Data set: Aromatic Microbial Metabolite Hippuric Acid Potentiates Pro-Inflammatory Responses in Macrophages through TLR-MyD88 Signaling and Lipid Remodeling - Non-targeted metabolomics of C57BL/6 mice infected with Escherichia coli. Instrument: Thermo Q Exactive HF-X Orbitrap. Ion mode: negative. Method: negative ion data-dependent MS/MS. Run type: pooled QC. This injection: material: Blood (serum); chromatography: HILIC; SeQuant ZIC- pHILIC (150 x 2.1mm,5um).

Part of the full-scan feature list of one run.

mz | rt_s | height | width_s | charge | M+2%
145.0142 | 451 | 4.7e5 | 21 | - | -
358.8979 | 451 | 4.1e5 | 5 | - | -
294.8856 | 451 | 3.2e5 | 3 | - | -
93.0346 | 452 | 3.0e6 | 20 | - | -
279.0531 | 452 | 1.4e6 | 4 | - | -
278.0567 | 452 | 4.3e5 | 4 | - | -
356.8970 | 452 | 3.3e5 | 6 | - | -
105.9894 | 452 | 2.6e6 | 3 | - | -
234.9554 | 453 | 4.2e5 | 6 | - | -
195.9059 | 454 | 1.9e6 | 11 | - | -
197.8081 | 454 | 1.2e6 | 4 | - | -
195.8110 | 454 | 8.9e5 | 4 | - | -
199.8051 | 454 | 6.0e5 | 4 | - | -
350.8608 | 454 | 4.2e5 | 7 | 1 | -
303.0585 | 454 | 3.1e5 | 9 | - | -
105.9894 | 455 | 2.9e6 | 3 | - | -
272.8835 | 455 | 2.5e6 | 10 | - | -
116.0717 | 455 | 2.3e6 | 4 | - | -
157.1234 | 455 | 1.8e6 | 3 | - | -
211.0015 | 455 | 6.7e5 | 8 | - | -
273.8834 | 455 | 5.7e5 | 9 | - | -
277.0866 | 455 | 4.6e5 | 9 | - | -
294.8313 | 455 | 3.3e5 | 10 | 1 | -
93.0346 | 456 | 3.9e6 | 6 | - | -
117.9287 | 456 | 1.9e6 | 17 | - | -
143.1077 | 456 | 1.8e6 | 44 | - | -
168.0778 | 456 | 8.6e5 | 8 | - | -
149.0455 | 456 | 6.1e5 | 10 | - | -
138.0196 | 457 | 2.2e6 | 33 | - | -
362.9346 | 457 | 3.9e5 | 7 | - | -
167.0155 | 457 | 3.6e5 | 11 | - | -
105.9894 | 458 | 2.9e6 | 4 | - | -
143.1078 | 459 | 1.7e6 | 8 | - | -
266.9466 | 460 | 5.9e6 | 17 | 1 | 2
357.0318 | 460 | 1.5e6 | 9 | 1 | -
167.0165 | 460 | 1.1e6 | 3 | - | -
187.1089 | 460 | 5.4e5 | 11 | - | -
267.9466 | 460 | 4.8e5 | 16 | 1 | -
248.9360 | 460 | 3.3e5 | 17 | - | -
336.0531 | 461 | 2.1e6 | 12 | - | -
